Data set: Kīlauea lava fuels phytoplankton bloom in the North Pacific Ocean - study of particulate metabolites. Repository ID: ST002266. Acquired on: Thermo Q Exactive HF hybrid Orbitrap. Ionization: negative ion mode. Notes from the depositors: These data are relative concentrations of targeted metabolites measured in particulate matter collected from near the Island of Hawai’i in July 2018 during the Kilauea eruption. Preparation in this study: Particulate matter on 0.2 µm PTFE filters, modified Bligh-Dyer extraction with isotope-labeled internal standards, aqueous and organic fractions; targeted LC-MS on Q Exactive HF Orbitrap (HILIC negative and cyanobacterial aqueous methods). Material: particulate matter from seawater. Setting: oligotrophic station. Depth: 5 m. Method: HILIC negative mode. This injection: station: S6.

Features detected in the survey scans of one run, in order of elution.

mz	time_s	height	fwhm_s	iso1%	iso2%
234.9474	1217	7.1e4	22	-	-
134.9854	1217	6.0e4	17	-	-
94.9631	1218	1.7e5	92	-	-
150.9497	1218	8.9e4	81	-	-
311.8976	1219	9.5e4	14	-	-
184.9374	1219	7.3e4	10	-	-
164.9388	1220	1.3e5	121	-	-
560.8769	1220	7.4e4	9	-	-
132.0558	1221	2.7e5	13	-	-
120.0557	1221	1.5e5	5	-	-
134.0350	1221	1.3e5	11	-	-
123.0554	1221	6.9e4	6	-	-
157.0003	1221	5.5e4	12	-	-
118.0401	1222	1.7e5	6	-	-
121.0509	1222	1.5e5	3	-	-
65.0132	1223	2.0e5	18	-	-
89.0232	1223	8.8e4	27	-	-
328.9057	1223	8.5e4	9	-	-
120.9538	1223	6.4e4	9	-	-
133.0174	1223	5.6e4	9	-	-
230.9548	1224	8.9e4	41	-	-
250.9223	1227	8.1e4	17	-	-
114.9352	1228	3.3e5	6	-	-
172.9763	1228	6.4e4	16	-	-
95.0239	1229	6.3e4	12	-	-
130.0401	1230	9.2e4	10	-	-
150.9586	1231	2.0e5	239	-	-
348.8815	1232	6.9e4	8	-	-
213.0738	1233	2.2e5	5	-	-
312.8970	1233	9.3e4	19	-	-
85.0284	1233	5.4e4	12	-	-
162.9760	1234	1.5e5	23	-	-
136.9785	1234	4.9e4	6	-	-
250.9629	1235	8.3e4	20	-	-
234.9473	1235	7.0e4	18	-	-
134.0350	1235	6.8e4	11	-	-
114.9351	1236	3.2e5	5	-	-
109.9410	1236	1.2e5	116	-	-
150.0665	1236	8.7e4	7	-	-
193.9729	1237	9.4e4	41	-	-
114.9352	1238	3.4e5	12	-	-
171.1384	1238	1.2e5	36	-	-
60.9668	1238	1.1e5	9	-	-
76.9969	1238	6.8e4	23	-	-
96.9686	1239	2.9e5	76	-	-
118.9653	1239	2.8e5	98	-	-
310.8983	1239	7.9e4	8	-	-
138.9135	1239	5.3e4	10	-	-
174.9405	1240	1.5e5	89	-	-
227.7406	1240	1.4e5	40	-	-
264.9433	1241	1.2e5	100	-	-
237.1246	1241	8.7e4	16	-	-
165.0185	1243	5.7e4	6	-	-
61.0091	1244	1.1e5	28	-	-
61.0268	1245	2.0e5	21	-	-
60.9574	1245	1.5e5	6	-	-
82.0287	1245	9.0e4	6	-	-
129.0547	1245	8.6e4	17	-	-
311.3983	1246	6.5e4	14	-	-
108.9363	1247	5.4e4	8	-	-
112.9846	1247	8.1e4	25	-	-
120.9538	1247	5.4e4	8	-	-
134.9848	1248	8.4e4	9	-	-
96.9763	1248	5.4e4	6	-	-
60.9743	1249	9.2e4	14	-	-
228.9271	1250	8.1e4	8	-	-
117.0182	1250	4.6e4	9	-	-
249.9705	1251	8.7e4	18	-	-
114.9352	1252	3.4e5	6	-	-
60.9792	1252	1.2e5	9	-	-
190.9182	1252	1.1e5	18	-	-
263.9122	1253	6.8e4	6	-	-
256.2364	1253	6.7e4	6	-	-
188.9738	1253	6.4e4	7	-	-
99.9246	1253	6.2e4	13	-	-
61.0269	1254	2.0e5	40	-	-
105.9349	1254	1.9e5	64	-	-
136.9785	1254	1.1e5	19	-	-
250.9226	1254	6.8e4	9	-	-
125.8991	1255	3.5e5	229	-	-
60.9665	1255	1.1e5	9	-	-
132.8670	1255	7.6e4	6	-	-
114.9351	1256	2.7e5	5	-	-
61.0090	1256	1.1e5	31	-	-
89.0232	1256	6.7e4	15	-	-
60.9572	1257	1.8e5	7	-	-
94.9559	1257	8.5e4	17	-	-
119.0240	1257	4.8e4	6	-	-
60.9475	1258	2.0e5	6	-	-
107.9331	1258	9.0e4	103	-	-
133.0174	1258	5.7e4	12	-	-
176.9562	1258	2.4e5	44	-	-
93.0334	1258	2.4e5	24	-	-
214.0806	1258	2.2e5	17	-	-
61.0358	1259	1.3e5	5	-	-
140.9647	1259	1.3e5	34	-	-
311.8974	1259	9.6e4	39	-	-
130.9827	1260	2.1e5	38	-	-
157.0116	1260	8.2e4	16	-	-
194.9696	1260	5.1e4	6	-	-
